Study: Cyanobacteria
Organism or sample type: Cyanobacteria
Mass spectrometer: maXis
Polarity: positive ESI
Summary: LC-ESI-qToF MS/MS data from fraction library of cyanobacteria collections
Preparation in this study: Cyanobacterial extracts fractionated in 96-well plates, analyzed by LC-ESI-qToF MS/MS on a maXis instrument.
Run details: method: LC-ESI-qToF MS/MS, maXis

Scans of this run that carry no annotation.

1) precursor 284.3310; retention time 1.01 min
masses = [130.9922, 151.0505, 151.8049, 154.0891, 197.9786, 207.0300, 219.1381, 262.0502, 266.1223, 272.0906, 282.1742, 284.3309];
heights = [6, 8, 5, 6, 5, 4, 6, 6, 5, 5, 4, 100];

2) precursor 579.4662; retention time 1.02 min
masses = [140.9179, 170.9254, 186.9201, 214.9171, 216.9156, 228.9627, 232.9275, 261.0781, 295.1920, 320.1971, 334.8467, 344.8752, 349.9106, 355.8815, 476.1047, 492.8462, 524.1940, 576.0479];
heights = [15, 11, 10, 100, 14, 12, 31, 12, 10, 11, 22, 21, 12, 10, 11, 14, 11, 11];

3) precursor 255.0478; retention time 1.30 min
masses = [109.1038, 132.1768, 134.9584, 149.1370, 153.0356, 162.9709, 166.0091, 169.1213, 178.9457, 189.1617, 193.1575, 196.9591, 207.1756, 223.9426, 234.9457, 234.9884, 253.1440, 255.0480];
heights = [7, 7, 18, 7, 7, 11, 6, 8, 100, 8, 7, 13, 6, 7, 8, 7, 6, 7];

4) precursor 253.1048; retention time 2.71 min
masses = [44.9996, 112.0795, 124.9984, 139.0416, 179.1093, 185.1109, 185.8536, 193.0834, 195.1052, 197.1139, 204.0821, 207.1372, 209.0488, 212.0862, 219.0967, 233.1129, 251.1207, 253.1053];
heights = [3, 3, 3, 3, 4, 3, 3, 22, 3, 4, 3, 3, 3, 3, 3, 4, 4, 100];

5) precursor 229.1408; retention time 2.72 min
masses = [95.0497, 109.0991, 110.0366, 113.0255, 125.0607, 143.0718, 152.0526, 161.0161, 161.0995, 172.0277, 186.1169, 189.0418, 189.0883, 199.0272, 204.9673, 210.1082, 220.1113, 229.1420];
heights = [9, 15, 7, 7, 8, 7, 8, 8, 7, 8, 8, 8, 11, 7, 6, 8, 9, 100];

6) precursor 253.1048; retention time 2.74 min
masses = [107.0492, 133.1024, 135.9677, 160.0400, 160.0853, 161.1361, 175.9628, 179.1084, 191.0995, 193.0837, 195.0903, 197.1167, 204.0818, 213.1103, 223.0886, 238.0895, 251.1271, 253.1044];
heights = [6, 5, 4, 4, 4, 4, 3, 6, 5, 16, 4, 13, 4, 5, 3, 12, 8, 100];

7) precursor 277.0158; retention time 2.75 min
masses = [105.0676, 179.1039, 193.0026, 194.0760, 195.0922, 196.0978, 197.1175, 200.1311, 203.0681, 215.0714, 219.0996, 247.0818, 259.9966, 260.9940, 261.9905, 262.9946, 275.0179, 277.0154];
heights = [17, 24, 12, 14, 16, 15, 65, 14, 12, 13, 53, 12, 51, 14, 48, 14, 100, 75];

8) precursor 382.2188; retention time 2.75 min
masses = [185.1136, 186.1195, 186.1461, 187.1118, 189.0388, 212.0859, 222.1119, 293.1847, 305.1349, 308.1969, 322.1404, 331.2090, 340.6605, 346.2412, 362.1738, 373.2118, 380.2069, 382.2173];
heights = [100, 9, 7, 6, 5, 6, 9, 7, 7, 6, 5, 5, 5, 7, 6, 5, 8, 25];

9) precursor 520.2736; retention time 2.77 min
masses = [109.1053, 225.0819, 234.0802, 238.1084, 253.1024, 280.1415, 317.0489, 321.1267, 324.1786, 325.2917, 329.2271, 334.1677, 336.1690, 374.2155, 390.6717, 417.2132, 518.2797, 520.2698];
heights = [14, 17, 17, 17, 19, 23, 13, 26, 16, 13, 14, 19, 13, 14, 13, 14, 17, 100];

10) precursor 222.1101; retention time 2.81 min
masses = [107.0921, 118.0615, 119.0844, 154.0644, 161.0589, 162.9769, 163.1136, 165.1257, 167.0685, 176.0690, 178.9459, 179.0711, 183.1384, 188.0827, 207.1380, 219.0993, 220.1023, 222.1109];
heights = [3, 3, 4, 3, 5, 3, 5, 3, 5, 12, 5, 4, 9, 4, 7, 5, 13, 100];

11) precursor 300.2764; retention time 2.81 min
masses = [101.0042, 109.1022, 129.0518, 133.1032, 134.0440, 148.1053, 153.1243, 216.1205, 220.0986, 221.1551, 222.1104, 223.1117, 256.0632, 271.1395, 284.1837, 297.1391, 298.1244, 300.2778];
heights = [6, 5, 10, 6, 5, 6, 7, 13, 10, 6, 100, 13, 5, 6, 17, 6, 7, 67];

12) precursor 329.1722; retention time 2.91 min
masses = [95.0904, 145.1025, 156.1164, 158.0671, 162.0328, 170.1583, 208.1077, 209.0477, 221.1428, 229.1009, 247.1413, 258.1114, 286.2017, 311.1546, 327.0530, 327.1347, 327.1574, 329.1714];
heights = [4, 4, 4, 5, 4, 4, 3, 3, 4, 4, 4, 4, 4, 4, 4, 8, 10, 100];

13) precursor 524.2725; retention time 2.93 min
masses = [117.0716, 133.0640, 196.1270, 252.0910, 253.0938, 261.1112, 263.1596, 288.1023, 329.1744, 335.1612, 358.2232, 409.1979, 474.3212, 492.2473, 504.2775, 505.2803, 522.2892, 524.2733];
heights = [10, 12, 11, 10, 10, 12, 10, 11, 10, 9, 10, 12, 10, 20, 31, 10, 22, 100];

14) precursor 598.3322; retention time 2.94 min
masses = [137.1005, 210.1507, 260.1309, 278.1744, 287.1206, 289.1449, 292.1599, 311.1480, 329.1731, 332.1813, 346.1965, 347.2005, 400.2098, 450.2141, 486.2787, 528.2953, 596.3138, 598.3329];
heights = [11, 11, 12, 13, 10, 21, 12, 15, 47, 19, 22, 13, 19, 12, 10, 11, 23, 100];

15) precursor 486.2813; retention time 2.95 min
masses = [213.1000, 216.0824, 229.1342, 267.1482, 304.1902, 321.1947, 325.1920, 348.2145, 379.2401, 400.2079, 412.2227, 413.2660, 456.2805, 458.2993, 467.3193, 470.2691, 484.2652, 486.2815];
heights = [7, 7, 12, 9, 12, 7, 10, 8, 8, 11, 9, 7, 7, 10, 7, 11, 36, 100];

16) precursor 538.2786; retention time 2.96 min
masses = [99.0157, 125.0951, 181.0904, 203.0994, 286.1311, 329.1711, 336.1741, 358.2176, 359.2298, 376.1875, 389.1942, 394.2000, 422.1641, 504.2752, 505.2815, 536.2321, 536.2914, 538.2720];
heights = [16, 21, 15, 18, 15, 23, 17, 21, 18, 16, 15, 18, 17, 65, 26, 50, 24, 100];

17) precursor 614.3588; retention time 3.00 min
masses = [210.1472, 253.1605, 260.1248, 291.1818, 293.1566, 307.1812, 346.1987, 418.2678, 422.2541, 464.2699, 528.2465, 528.2935, 531.3148, 540.2599, 596.3463, 612.3174, 612.3467, 614.3575];
heights = [16, 16, 12, 16, 14, 13, 16, 13, 12, 12, 16, 17, 12, 14, 12, 34, 64, 100];

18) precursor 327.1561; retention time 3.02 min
masses = [109.9905, 121.0996, 145.1025, 149.0294, 151.0774, 169.0828, 197.0694, 203.1081, 226.1105, 235.1567, 247.0885, 255.0798, 259.0207, 271.1393, 289.1897, 307.1496, 309.1764, 327.1549];
heights = [5, 8, 5, 5, 5, 6, 5, 5, 6, 5, 5, 4, 5, 6, 4, 4, 5, 100];

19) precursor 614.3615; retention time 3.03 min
masses = [177.1028, 210.1400, 260.1248, 261.1252, 292.1860, 297.1262, 308.1480, 310.1598, 327.1654, 346.1996, 374.2537, 399.2195, 528.2915, 530.3101, 595.2956, 611.2965, 612.3274, 614.3662];
heights = [12, 10, 20, 9, 10, 11, 10, 11, 11, 44, 10, 8, 40, 16, 12, 25, 23, 100];

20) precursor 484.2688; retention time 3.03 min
masses = [140.0738, 161.0682, 173.0719, 211.0893, 227.1176, 234.1080, 253.1350, 263.1150, 323.1787, 382.2056, 391.2153, 433.3161, 434.2435, 448.3092, 452.2470, 466.2551, 482.2497, 484.2681];
heights = [12, 14, 14, 17, 18, 13, 23, 14, 13, 13, 13, 14, 12, 16, 17, 14, 22, 100];

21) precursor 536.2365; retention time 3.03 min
masses = [139.0393, 151.1134, 228.1181, 241.1274, 271.1309, 363.1632, 378.1386, 392.1719, 404.1620, 421.1617, 431.7292, 500.2916, 504.2082, 505.2144, 518.2232, 522.2953, 534.2870, 536.2366];
heights = [18, 15, 13, 15, 15, 14, 15, 17, 18, 28, 14, 19, 40, 20, 19, 13, 26, 100];

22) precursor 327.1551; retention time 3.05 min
masses = [109.1012, 137.1377, 147.0853, 149.0950, 174.0961, 190.1269, 232.1023, 233.0827, 244.0567, 244.0940, 251.1048, 265.0355, 275.8558, 285.2801, 291.1143, 301.0845, 325.1227, 327.1524];
heights = [9, 9, 10, 9, 9, 11, 11, 10, 9, 9, 9, 9, 10, 15, 9, 9, 12, 100];

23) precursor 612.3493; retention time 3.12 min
masses = [161.1397, 196.1273, 207.1370, 210.1423, 260.1252, 290.1377, 306.1696, 346.1981, 399.2159, 432.2346, 524.2592, 526.2750, 574.3666, 596.3087, 609.3163, 610.3358, 610.3896, 612.3473];
heights = [13, 18, 12, 15, 16, 14, 21, 23, 19, 14, 14, 36, 24, 17, 21, 39, 19, 100];

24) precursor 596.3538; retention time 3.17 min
masses = [109.1011, 161.1372, 205.1023, 260.1248, 291.1782, 313.1746, 317.1764, 332.1761, 346.1893, 362.1977, 476.2949, 506.1241, 508.2672, 510.2847, 512.3075, 514.3107, 594.3324, 596.3508];
heights = [18, 14, 17, 22, 22, 13, 15, 20, 13, 13, 14, 12, 12, 20, 24, 13, 23, 100];

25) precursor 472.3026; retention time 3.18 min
masses = [234.1411, 260.1256, 285.0613, 297.1505, 307.1477, 324.1332, 332.1836, 344.1593, 372.2013, 383.2356, 386.2245, 388.2408, 412.2439, 438.2790, 456.2917, 469.2704, 470.2642, 472.3028];
heights = [7, 9, 8, 6, 12, 6, 7, 6, 6, 6, 33, 6, 6, 8, 6, 14, 12, 100];

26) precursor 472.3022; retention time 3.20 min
masses = [123.0433, 142.9454, 217.1282, 272.1524, 289.1249, 303.0039, 332.1866, 350.1556, 370.1460, 375.2409, 383.2345, 386.2295, 391.1357, 421.2434, 442.2698, 444.2744, 470.2779, 472.3013];
heights = [11, 11, 10, 10, 11, 10, 25, 11, 11, 11, 19, 22, 11, 11, 11, 15, 11, 100];

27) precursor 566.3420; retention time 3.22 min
masses = [175.0821, 260.1220, 290.1749, 332.1833, 380.2385, 387.1687, 478.2077, 481.2705, 482.2815, 484.3034, 494.2816, 496.2839, 547.3969, 563.3707, 564.2769, 564.3276, 564.3788, 566.3368];
heights = [20, 23, 20, 40, 21, 22, 25, 29, 20, 23, 20, 21, 20, 76, 75, 38, 28, 100];

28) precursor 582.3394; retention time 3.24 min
masses = [205.1067, 260.1239, 261.1282, 277.1628, 291.1831, 292.1557, 332.1837, 346.1971, 494.2856, 496.2934, 497.3011, 498.3154, 510.2834, 511.2960, 512.2954, 579.3275, 580.3568, 582.3431];
heights = [17, 51, 20, 18, 19, 17, 32, 17, 21, 31, 15, 19, 19, 19, 22, 20, 66, 100];

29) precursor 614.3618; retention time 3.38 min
masses = [139.0392, 145.1096, 166.0804, 194.0758, 210.1471, 224.9089, 299.1536, 306.1698, 345.6566, 346.1968, 364.1640, 365.1966, 374.2280, 401.1784, 495.2493, 526.2762, 612.3536, 614.3612];
heights = [11, 12, 14, 11, 19, 11, 17, 20, 11, 13, 11, 12, 12, 11, 11, 12, 65, 100];

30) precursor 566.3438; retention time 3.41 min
masses = [183.1125, 205.1184, 209.0192, 239.1104, 265.0810, 293.1564, 303.1395, 332.1866, 358.2368, 480.2704, 482.2926, 483.2860, 486.2170, 492.2699, 494.2902, 528.3580, 564.3289, 566.3404];
heights = [13, 13, 12, 13, 14, 15, 16, 15, 16, 31, 18, 17, 13, 18, 24, 12, 44, 100];

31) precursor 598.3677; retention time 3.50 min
masses = [259.1521, 260.1242, 276.1251, 291.1822, 320.1844, 346.2001, 347.2094, 362.1888, 388.2427, 467.2908, 492.2698, 510.2812, 512.2951, 564.3233, 594.3405, 595.3467, 596.3550, 598.3666];
heights = [8, 19, 9, 8, 6, 30, 8, 6, 6, 6, 6, 7, 7, 5, 9, 9, 100, 75];

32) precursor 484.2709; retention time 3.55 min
masses = [179.0897, 201.1019, 227.1218, 234.1066, 239.1257, 281.1628, 282.1725, 303.2122, 311.1693, 335.2036, 365.2148, 366.2258, 376.2061, 397.2492, 456.2856, 457.2932, 458.2837, 484.2670];
heights = [13, 13, 13, 18, 13, 15, 24, 11, 15, 10, 12, 13, 14, 15, 100, 13, 18, 34];

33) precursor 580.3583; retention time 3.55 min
masses = [234.1087, 260.1397, 264.1537, 278.1756, 292.1884, 306.1721, 332.1802, 346.2020, 347.1965, 443.3368, 474.2903, 492.2711, 493.2679, 494.2871, 495.2870, 496.3013, 578.3437, 580.3519];
heights = [15, 19, 13, 23, 17, 22, 17, 34, 14, 16, 14, 24, 15, 52, 15, 16, 40, 100];

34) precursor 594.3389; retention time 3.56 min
masses = [139.1120, 149.0828, 157.1004, 210.1469, 220.0946, 260.1265, 278.1699, 291.1765, 306.1679, 307.1816, 346.1973, 347.2022, 348.1805, 412.1797, 447.2963, 508.2685, 591.3165, 594.3373];
heights = [19, 20, 21, 23, 21, 42, 33, 18, 17, 20, 30, 17, 16, 18, 20, 47, 18, 100];

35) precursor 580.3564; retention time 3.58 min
masses = [210.1482, 226.1074, 260.1320, 266.1675, 278.1723, 291.1739, 306.1706, 307.1654, 331.2564, 332.1802, 346.2004, 386.2288, 492.2635, 493.2684, 494.2840, 578.2924, 578.3425, 580.3622];
heights = [27, 12, 20, 22, 35, 17, 24, 17, 12, 21, 22, 28, 19, 15, 26, 14, 42, 100];

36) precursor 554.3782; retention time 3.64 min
masses = [170.1533, 180.1015, 183.1178, 266.1743, 267.1790, 284.1836, 332.1824, 333.1844, 436.3033, 468.3041, 469.3116, 480.3065, 538.3445, 540.3718, 551.2860, 551.3487, 552.3643, 554.3796];
heights = [13, 10, 9, 9, 9, 11, 8, 9, 16, 22, 11, 17, 10, 10, 8, 9, 100, 69];

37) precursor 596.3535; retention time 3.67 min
masses = [210.1479, 260.1235, 278.1719, 279.1747, 292.1909, 306.1671, 307.1718, 346.1997, 364.1866, 378.1821, 381.2097, 508.2599, 566.3436, 576.3506, 581.3676, 594.3407, 594.4092, 596.3534];
heights = [7, 9, 20, 8, 7, 9, 8, 14, 6, 6, 7, 11, 6, 7, 9, 52, 8, 100];

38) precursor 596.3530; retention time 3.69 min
masses = [260.1273, 278.0818, 278.1751, 280.1512, 291.1784, 294.1669, 307.1759, 332.1822, 346.1948, 362.1939, 366.2079, 508.2668, 509.2665, 510.2724, 512.3255, 578.3513, 594.3401, 596.3560];
heights = [6, 6, 12, 7, 8, 7, 15, 6, 18, 9, 7, 10, 7, 7, 6, 9, 51, 100];

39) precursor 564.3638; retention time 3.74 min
masses = [184.1185, 189.1184, 233.1557, 260.1237, 277.1592, 290.1822, 332.1814, 333.1828, 346.1852, 447.2889, 478.2906, 479.2927, 480.3048, 547.3501, 548.3344, 561.3569, 562.3418, 564.3668];
heights = [4, 5, 7, 7, 6, 4, 9, 6, 4, 6, 24, 10, 14, 4, 9, 4, 10, 100];

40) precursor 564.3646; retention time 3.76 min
masses = [121.0676, 201.1287, 207.1357, 274.1418, 277.1647, 332.1824, 346.1920, 388.2867, 478.2917, 479.2949, 480.3108, 494.2920, 525.3538, 549.3289, 561.3630, 562.3159, 562.3409, 564.3655];
heights = [5, 4, 4, 4, 4, 9, 4, 4, 20, 8, 11, 6, 5, 5, 5, 5, 5, 100];

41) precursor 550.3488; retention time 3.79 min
masses = [137.0968, 183.1152, 245.7231, 251.1487, 267.1881, 277.1696, 332.1841, 374.2331, 400.2820, 464.2792, 476.2744, 477.2713, 478.2971, 479.2955, 493.2229, 532.2736, 548.3317, 550.3493];
heights = [10, 10, 9, 14, 9, 10, 25, 18, 9, 11, 21, 12, 14, 13, 10, 11, 43, 100];

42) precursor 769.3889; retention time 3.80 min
masses = [91.0508, 111.1124, 135.0884, 191.1025, 322.0765, 355.1851, 356.1920, 375.2221, 429.1978, 432.1717, 437.1945, 438.1932, 439.1924, 464.1594, 526.2645, 536.7307, 696.3086, 766.4572];
heights = [5, 5, 7, 6, 5, 37, 8, 6, 5, 5, 100, 18, 8, 7, 5, 5, 6, 8];

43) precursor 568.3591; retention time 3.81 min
masses = [162.0904, 260.1230, 263.1516, 290.1705, 291.1807, 332.1859, 333.1842, 386.2289, 426.2618, 480.3122, 498.3173, 548.3361, 549.3204, 550.3517, 564.3666, 565.3553, 566.3459, 568.3589];
heights = [10, 12, 8, 8, 10, 22, 8, 8, 8, 10, 14, 12, 10, 8, 11, 26, 100, 92];

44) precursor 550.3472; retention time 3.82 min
masses = [93.9566, 150.0517, 208.0247, 256.1235, 260.1203, 277.1589, 332.1808, 333.1828, 350.1226, 386.7090, 391.1706, 467.2992, 476.2757, 478.2921, 481.2643, 491.3241, 548.3328, 550.3504];
heights = [12, 13, 14, 14, 16, 19, 43, 21, 15, 13, 15, 13, 25, 42, 16, 13, 66, 100];

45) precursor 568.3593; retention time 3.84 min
masses = [260.1237, 277.1595, 299.1637, 332.1805, 333.1880, 386.2299, 417.2789, 426.2629, 427.2603, 458.2914, 479.2900, 480.3083, 481.3086, 498.3151, 565.3682, 566.3483, 566.3734, 568.3608];
heights = [15, 7, 7, 42, 8, 10, 8, 6, 7, 10, 6, 14, 6, 10, 23, 83, 76, 100];

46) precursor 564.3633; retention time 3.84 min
masses = [234.1446, 242.1546, 260.1239, 289.1390, 292.1872, 332.1830, 386.2362, 458.2816, 462.2710, 476.2782, 478.2947, 479.2937, 480.3061, 481.3087, 492.2711, 494.2877, 528.3580, 564.3640];
heights = [10, 14, 25, 10, 10, 29, 10, 9, 9, 10, 35, 23, 15, 9, 12, 9, 10, 100];

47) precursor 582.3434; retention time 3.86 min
masses = [170.1517, 260.1264, 291.1815, 332.1854, 346.1984, 374.2290, 386.2403, 401.2921, 431.3029, 472.3018, 474.2863, 475.2805, 495.2835, 552.3370, 578.3445, 579.3475, 580.3566, 582.3392];
heights = [9, 16, 20, 34, 13, 12, 9, 10, 20, 9, 9, 11, 10, 10, 14, 28, 79, 100];

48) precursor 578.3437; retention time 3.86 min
masses = [163.1091, 192.0988, 196.1363, 220.0939, 260.1230, 274.1431, 278.1730, 332.1841, 344.2206, 346.1982, 374.2268, 386.2266, 433.2733, 442.3309, 472.3058, 473.2933, 492.2715, 578.3471];
heights = [27, 27, 24, 24, 47, 26, 31, 30, 40, 42, 26, 31, 28, 29, 26, 33, 34, 100];

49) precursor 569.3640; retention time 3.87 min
masses = [205.1057, 277.1625, 332.1855, 332.2159, 386.2298, 426.2717, 452.2914, 458.2903, 459.2910, 479.2990, 480.3076, 481.3189, 498.3181, 500.3497, 566.3772, 567.2637, 567.3793, 569.3568];
heights = [22, 32, 43, 18, 30, 28, 20, 21, 18, 23, 33, 24, 37, 24, 100, 18, 63, 42];

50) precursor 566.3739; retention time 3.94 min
masses = [166.0861, 205.1083, 260.1257, 291.1821, 332.1844, 333.1845, 386.2337, 458.2889, 477.2751, 478.2906, 479.2964, 480.3188, 481.3117, 496.3075, 498.3144, 563.3557, 564.3608, 566.3708];
heights = [13, 15, 19, 14, 34, 12, 20, 19, 21, 23, 13, 15, 14, 12, 16, 18, 55, 100];

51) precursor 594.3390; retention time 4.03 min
masses = [123.0831, 162.1012, 170.1531, 210.1412, 220.1279, 228.1138, 260.1229, 281.1485, 320.1787, 346.1914, 348.1732, 363.1896, 409.1865, 542.3917, 563.3300, 592.3234, 592.3630, 594.3379];
heights = [7, 7, 8, 10, 7, 8, 9, 13, 8, 12, 9, 8, 7, 9, 9, 21, 10, 100];

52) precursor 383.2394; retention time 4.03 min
masses = [162.0936, 177.1714, 207.1098, 212.0917, 233.1949, 269.2348, 273.1516, 281.1350, 282.1400, 295.1187, 305.1360, 329.1801, 339.1158, 363.0959, 365.2302, 381.2042, 381.2592, 383.2398];
heights = [9, 9, 13, 9, 11, 9, 11, 47, 27, 9, 11, 9, 10, 9, 11, 13, 33, 100];

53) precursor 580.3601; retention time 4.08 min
masses = [260.1255, 265.1646, 290.1790, 291.1812, 304.1856, 332.1835, 346.1990, 347.2077, 374.2340, 416.2807, 431.3015, 471.3289, 472.2975, 494.2847, 503.3156, 512.3365, 578.3404, 580.3609];
heights = [14, 7, 5, 13, 5, 17, 31, 6, 5, 6, 10, 5, 7, 6, 4, 6, 39, 100];

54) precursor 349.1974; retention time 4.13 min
masses = [133.1008, 138.9641, 142.1235, 149.0270, 151.0089, 198.1297, 212.1615, 246.0789, 249.1010, 270.0947, 276.2427, 306.0294, 306.2488, 312.1599, 317.1980, 320.1684, 346.1909, 349.1954];
heights = [6, 5, 5, 8, 7, 7, 6, 5, 7, 6, 7, 6, 6, 5, 7, 6, 6, 100];

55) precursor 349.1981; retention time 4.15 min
masses = [117.0686, 124.1077, 135.0828, 153.1097, 200.1097, 221.1342, 230.8903, 246.1039, 250.2080, 252.2396, 255.1759, 267.1849, 272.0642, 297.2634, 313.1524, 347.1904, 347.2194, 349.1975];
heights = [3, 3, 3, 3, 4, 4, 5, 4, 4, 4, 4, 4, 4, 4, 4, 4, 3, 100];

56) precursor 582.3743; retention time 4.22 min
masses = [192.0998, 208.1272, 260.1232, 291.1788, 332.1839, 346.1997, 347.2021, 349.1890, 426.2646, 427.2644, 472.3065, 485.3544, 496.2984, 512.3317, 513.3355, 579.3541, 580.3600, 582.3719];
heights = [9, 12, 37, 19, 24, 40, 14, 13, 10, 14, 9, 9, 13, 35, 16, 17, 100, 75];

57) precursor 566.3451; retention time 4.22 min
masses = [155.0863, 166.0812, 260.1281, 264.1517, 332.1826, 346.1975, 386.2325, 388.2434, 463.2661, 477.2818, 478.2903, 479.2882, 480.3032, 482.2781, 498.3199, 563.3471, 564.3636, 566.3452];
heights = [9, 8, 17, 9, 40, 26, 13, 8, 8, 10, 38, 14, 17, 9, 9, 21, 95, 100];

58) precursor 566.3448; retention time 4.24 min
masses = [192.1217, 206.1188, 260.1237, 274.1451, 277.1642, 316.1864, 332.1819, 333.1826, 346.1951, 347.2024, 388.2491, 463.2724, 478.2922, 479.2987, 480.3049, 534.3216, 564.3649, 566.3442];
heights = [9, 13, 59, 12, 9, 11, 62, 10, 23, 9, 19, 9, 45, 29, 10, 11, 84, 100];

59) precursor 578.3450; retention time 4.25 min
masses = [171.1126, 260.1254, 291.1786, 302.1746, 346.1996, 360.2507, 386.2271, 388.2501, 403.3027, 426.2609, 437.3061, 472.2986, 490.3676, 494.2879, 512.3350, 523.3575, 576.3268, 578.3426];
heights = [17, 33, 24, 20, 42, 16, 27, 14, 14, 17, 19, 44, 20, 14, 28, 14, 17, 100];

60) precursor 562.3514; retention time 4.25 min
masses = [105.0687, 170.1546, 183.1171, 189.1265, 196.1365, 260.1298, 277.1634, 291.1727, 332.1806, 346.2036, 388.2563, 442.3471, 476.2733, 478.2904, 479.2931, 490.3641, 524.3469, 562.3471];
heights = [16, 14, 26, 16, 14, 24, 26, 19, 24, 21, 18, 15, 20, 100, 19, 19, 15, 70];

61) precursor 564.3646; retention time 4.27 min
masses = [98.0614, 260.1246, 266.1741, 268.1487, 284.1839, 291.1843, 304.1845, 332.1812, 346.2005, 389.2488, 452.2814, 476.2814, 477.2796, 478.2917, 479.2935, 562.3460, 562.4026, 564.3651];
heights = [4, 7, 4, 4, 4, 4, 4, 10, 19, 4, 4, 8, 4, 27, 8, 16, 8, 100];

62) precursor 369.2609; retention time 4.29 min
masses = [113.0201, 196.1149, 203.1392, 225.1448, 226.1551, 258.1471, 261.0715, 267.1556, 281.1707, 293.2090, 295.1856, 296.1957, 324.1300, 334.6594, 351.2508, 352.2604, 367.2292, 369.2632];
heights = [9, 7, 7, 6, 10, 7, 7, 19, 8, 11, 26, 9, 5, 6, 10, 6, 5, 100];

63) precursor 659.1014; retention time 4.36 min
masses = [186.0839, 193.1269, 204.0504, 222.0183, 380.0979, 391.2065, 415.2556, 424.0959, 425.0977, 426.0892, 432.2701, 455.0700, 475.3090, 623.1219, 624.1205, 625.1155, 633.7327, 659.1000];
heights = [10, 9, 9, 15, 13, 14, 9, 35, 11, 15, 9, 11, 9, 33, 14, 22, 10, 100];

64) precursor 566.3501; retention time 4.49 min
masses = [126.0933, 139.1096, 205.1041, 277.1696, 286.1177, 304.1849, 332.1825, 346.2014, 347.2036, 388.2431, 477.2909, 478.2918, 479.2899, 525.7759, 528.3871, 551.2321, 563.3636, 564.3631];
heights = [11, 19, 15, 11, 11, 15, 13, 45, 13, 12, 12, 30, 12, 12, 17, 12, 22, 100];

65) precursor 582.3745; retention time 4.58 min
masses = [162.0833, 177.1103, 210.1457, 260.1269, 261.1278, 291.1783, 346.1988, 347.2050, 472.2822, 473.3079, 496.2989, 498.3163, 499.3205, 512.3235, 537.3428, 579.3424, 580.3587, 582.3725];
heights = [4, 5, 7, 8, 4, 6, 9, 4, 4, 4, 23, 12, 5, 5, 5, 21, 33, 100];

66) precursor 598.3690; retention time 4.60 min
masses = [260.1257, 291.1773, 292.1831, 320.1783, 346.1985, 347.2002, 430.2936, 431.2919, 488.2968, 489.3043, 528.3276, 548.3234, 564.3657, 566.3771, 580.3578, 581.3682, 596.3524, 598.3685];
heights = [41, 25, 11, 21, 96, 23, 11, 15, 41, 12, 30, 11, 10, 11, 11, 10, 100, 97];

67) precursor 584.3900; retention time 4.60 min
masses = [210.1476, 221.1336, 252.1170, 260.1217, 261.1255, 332.1810, 346.1960, 347.1984, 378.1931, 386.2396, 459.2614, 464.2758, 496.3011, 497.3080, 498.3172, 581.3604, 582.3754, 584.3889];
heights = [7, 7, 7, 6, 8, 6, 12, 9, 7, 7, 8, 6, 46, 23, 18, 15, 100, 42];

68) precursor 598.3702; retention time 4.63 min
masses = [205.1052, 210.1452, 260.1255, 291.1810, 292.1820, 330.1979, 346.1974, 347.1993, 430.2910, 488.2971, 489.3003, 513.3074, 528.3279, 529.3295, 580.3558, 595.3386, 596.3533, 598.3688];
heights = [7, 8, 21, 22, 9, 7, 52, 15, 8, 26, 6, 7, 29, 7, 10, 11, 86, 100];

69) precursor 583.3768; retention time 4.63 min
masses = [129.0741, 170.1489, 210.1485, 252.1188, 260.1257, 338.1989, 346.2007, 347.2041, 348.2005, 367.2262, 370.7933, 450.2981, 496.3012, 497.3078, 498.3108, 580.3594, 581.3622, 583.3815];
heights = [10, 11, 15, 16, 30, 16, 48, 20, 12, 11, 12, 15, 100, 32, 32, 99, 54, 100];

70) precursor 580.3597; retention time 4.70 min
masses = [210.1423, 260.1263, 261.1255, 291.1805, 293.1605, 320.1818, 346.1980, 347.2013, 450.2922, 462.2568, 470.2892, 472.3033, 494.2837, 496.2950, 497.3110, 563.3488, 578.3450, 580.3614];
heights = [5, 23, 7, 10, 7, 6, 48, 7, 7, 7, 7, 6, 5, 7, 5, 8, 59, 100];

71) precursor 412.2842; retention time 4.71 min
masses = [107.0857, 117.0699, 132.0923, 133.1007, 141.0710, 143.0860, 145.1001, 165.1258, 183.1159, 197.1391, 234.1091, 237.1661, 281.1326, 293.1086, 293.2254, 294.2282, 311.2362, 339.2291];
heights = [43, 100, 29, 29, 28, 43, 36, 37, 39, 47, 83, 28, 34, 29, 41, 41, 62, 55];

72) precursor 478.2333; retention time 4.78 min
masses = [135.0640, 149.0266, 166.0158, 168.1055, 196.1089, 199.1446, 212.1175, 337.8996, 343.1184, 350.8147, 374.1848, 387.2130, 398.2249, 441.8566, 461.2384, 462.4831, 472.2849, 478.2308];
heights = [7, 7, 6, 7, 7, 6, 6, 6, 6, 8, 6, 7, 6, 7, 6, 6, 6, 100];

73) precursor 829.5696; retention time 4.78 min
masses = [131.0852, 166.0884, 208.0873, 234.1073, 311.2375, 414.2971, 415.3044, 416.2739, 417.2743, 419.1904, 420.1961, 420.3053, 431.2774, 436.2800, 437.2840, 438.2853, 468.2595, 822.8939];
heights = [3, 2, 3, 9, 6, 14, 8, 15, 4, 3, 3, 4, 3, 100, 25, 4, 3, 2];

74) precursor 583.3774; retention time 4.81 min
masses = [126.0909, 173.0797, 209.1396, 221.1367, 260.1262, 274.1457, 291.1783, 292.1886, 307.1671, 308.1682, 346.1969, 494.2903, 496.3011, 497.3192, 510.3112, 580.3601, 581.3651, 583.3754];
heights = [20, 30, 22, 22, 23, 28, 24, 26, 29, 23, 90, 28, 47, 29, 20, 40, 100, 96];
